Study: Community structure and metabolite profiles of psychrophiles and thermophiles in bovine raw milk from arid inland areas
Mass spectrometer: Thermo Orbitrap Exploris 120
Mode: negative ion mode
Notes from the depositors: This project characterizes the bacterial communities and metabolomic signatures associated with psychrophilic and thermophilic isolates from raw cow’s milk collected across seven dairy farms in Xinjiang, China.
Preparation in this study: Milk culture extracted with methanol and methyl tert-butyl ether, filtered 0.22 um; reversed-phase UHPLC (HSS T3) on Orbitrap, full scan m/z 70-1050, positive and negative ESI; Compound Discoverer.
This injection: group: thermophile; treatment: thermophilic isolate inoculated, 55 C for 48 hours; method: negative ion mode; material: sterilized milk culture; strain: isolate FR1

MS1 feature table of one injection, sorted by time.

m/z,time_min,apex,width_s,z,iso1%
353.0303,0.75,1.1e5,2,-,-
456.9725,0.75,1.0e5,1,-,-
339.0941,0.75,1.0e5,2,-,-
232.0833,0.75,9.4e4,4,-,-
267.8766,0.75,9.0e4,1,-,-
276.0733,0.75,8.8e4,2,-,-
212.1046,0.75,8.5e4,2,-,-
292.1046,0.75,8.5e4,2,-,-
321.0838,0.75,8.3e4,2,-,-
205.0723,0.75,8.3e4,2,-,-
278.0888,0.75,8.3e4,2,-,-
238.0840,0.75,8.2e4,2,-,-
277.0184,0.75,8.1e4,2,-,-
213.9855,0.75,7.9e4,1,-,-
331.0713,0.75,7.9e4,1,-,-
335.0797,0.75,7.7e4,2,-,-
420.9960,0.75,7.4e4,2,-,-
231.0993,0.75,6.8e4,5,-,-
320.0804,0.75,6.7e4,2,-,-
216.0883,0.75,6.6e4,2,-,-
201.0524,0.75,6.5e4,2,-,-
269.0151,0.75,6.3e4,2,-,-
296.9924,0.75,5.8e4,1,-,-
155.0104,0.75,5.5e4,2,-,-
264.1098,0.75,5.0e4,2,-,-
315.0016,0.75,5.0e4,2,-,-
274.0625,0.75,4.9e4,1,-,-
305.0696,0.75,4.8e4,3,-,-
338.9665,0.75,2.4e5,1,-,-
244.0643,0.75,1.5e5,1,-,-
274.9780,0.75,1.3e5,1,-,-
323.1358,0.75,1.2e5,1,-,-
370.9064,0.75,1.1e5,1,-,-
290.0577,0.75,1.0e5,2,-,-
294.9947,0.75,9.9e4,1,-,-
276.9760,0.75,9.3e4,2,-,-
217.1088,0.75,8.6e4,3,-,-
221.0309,0.75,8.3e4,3,-,-
272.9622,0.75,7.8e4,1,-,-
247.1195,0.75,7.5e4,2,-,-
244.9681,0.75,7.3e4,2,-,-
214.7839,0.75,6.9e4,1,-,-
153.8691,0.75,6.4e4,2,-,-
257.9815,0.75,5.9e4,1,-,-
241.9676,0.75,5.7e4,1,-,-
156.9871,0.75,5.6e4,2,-,-
331.9846,0.75,5.1e4,3,-,-
216.7810,0.75,4.7e4,2,-,-
258.9653,0.76,2.7e5,2,-,-
256.9675,0.76,2.6e5,1,-,-
133.0511,0.76,2.5e5,2,-,-
336.9688,0.76,2.2e5,2,-,-
201.0581,0.76,1.5e5,2,-,-
258.7335,0.76,1.2e5,1,-,-
230.9703,0.76,1.2e5,1,-,-
260.7313,0.76,1.1e5,2,-,-
225.9728,0.76,1.1e5,1,-,-
231.0690,0.76,9.5e4,2,-,-
138.8905,0.76,9.3e4,4,-,-
274.9605,0.76,8.5e4,1,-,-
217.0530,0.76,7.8e4,2,-,-
227.9705,0.76,6.1e4,1,-,-
273.0294,0.76,5.7e4,2,-,-
258.9831,0.76,5.2e4,2,-,-
308.6771,0.76,1.7e5,1,-,-
310.9909,0.76,1.2e5,2,-,-
262.7290,0.76,8.3e4,1,-,-
358.1993,0.76,7.9e4,3,-,-
112.0408,0.76,5.1e4,2,-,-
156.9969,0.76,4.7e4,3,-,-
171.9474,0.77,1.6e5,5,-,-
143.4832,0.77,1.5e5,2,-,-
225.0081,0.77,1.3e5,3,-,-
574.9473,0.77,1.2e5,1,-,-
569.0339,0.77,1.2e5,5,-,-
143.9792,0.77,1.1e5,2,-,-
863.2469,0.77,1.0e5,3,1,28
137.0360,0.77,1.0e5,3,-,-
140.9867,0.77,9.6e4,3,-,-
169.9867,0.77,6.8e4,3,-,-
150.8900,0.77,4.8e4,2,-,-
483.0232,0.77,2.6e4,1,-,-
110.9761,0.77,2.0e5,1,-,-
161.9141,0.77,1.1e5,2,-,-
181.8427,0.77,8.9e4,2,-,-
179.8447,0.77,8.6e4,2,-,-
112.9554,0.77,8.1e4,2,-,-
621.1907,0.77,8.0e4,3,-,-
320.9738,0.77,7.0e4,2,-,-
322.9717,0.77,6.6e4,2,-,-
206.0049,0.77,5.7e4,3,-,-
152.0028,0.77,5.1e4,3,-,-
989.3227,0.77,4.1e4,2,-,-
104.0438,0.77,3.3e4,2,-,-
225.9273,0.77,3.1e4,1,-,-
953.1926,0.77,3.0e4,1,-,-
373.0816,0.77,2.6e4,1,-,-
186.9746,0.77,1.4e5,3,-,-
728.2127,0.77,1.0e5,2,-,-
783.2441,0.77,9.0e4,3,2,63
